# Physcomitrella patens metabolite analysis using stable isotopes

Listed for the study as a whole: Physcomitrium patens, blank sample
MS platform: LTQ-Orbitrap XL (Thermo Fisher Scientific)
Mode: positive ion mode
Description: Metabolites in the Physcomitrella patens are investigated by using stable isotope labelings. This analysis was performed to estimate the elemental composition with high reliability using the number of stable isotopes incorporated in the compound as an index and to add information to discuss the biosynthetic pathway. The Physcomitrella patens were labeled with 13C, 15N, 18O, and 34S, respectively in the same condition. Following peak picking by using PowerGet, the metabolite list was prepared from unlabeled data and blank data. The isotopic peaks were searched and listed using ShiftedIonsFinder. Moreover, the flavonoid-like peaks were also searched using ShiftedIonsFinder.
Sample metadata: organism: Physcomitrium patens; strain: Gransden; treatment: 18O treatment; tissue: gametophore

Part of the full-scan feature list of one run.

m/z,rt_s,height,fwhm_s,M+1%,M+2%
981.527,321,3.6e4,15,-,-
848.628,321,3.5e4,8,-,-
287.162,321,3.3e4,19,-,-
764.666,321,3.2e4,8,-,-
1014.552,321,3.1e4,8,-,-
616.664,321,3.1e4,15,-,-
932.590,321,3.0e4,8,-,-
736.661,321,3.0e4,6,-,-
910.561,321,2.7e4,9,-,-
122.917,321,2.5e4,9,-,-
206.878,321,2.5e4,13,-,-
721.148,321,2.5e4,11,-,-
575.105,321,2.4e4,19,-,-
940.547,321,2.4e4,13,-,-
1024.509,321,2.3e4,13,-,-
868.548,321,2.3e4,13,-,-
952.510,321,2.0e4,11,-,-
122.917,321,2.0e4,15,-,-
870.591,322,1.5e5,7,-,-
360.833,322,1.4e5,11,-,-
276.871,322,1.2e5,11,-,-
1116.487,322,9.5e4,9,31,-
1114.489,322,9.4e4,9,-,-
660.687,322,9.1e4,9,-,-
821.622,322,8.1e4,8,49,-
661.686,322,8.1e4,11,67,-
227.116,322,6.9e4,11,-,-
950.561,322,6.5e4,9,-,-
1034.523,322,6.3e4,9,-,-
231.989,322,6.2e4,13,-,-
762.668,322,5.8e4,13,-,-
956.053,322,5.7e4,6,65,-
1122.476,322,5.3e4,6,-,-
530.754,322,5.1e4,11,-,-
906.582,322,4.7e4,8,-,-
846.091,322,4.6e4,11,-,-
914.072,322,4.5e4,7,-,-
645.681,322,4.4e4,15,-,-
619.705,322,4.3e4,8,-,-
905.583,322,4.2e4,8,-,-
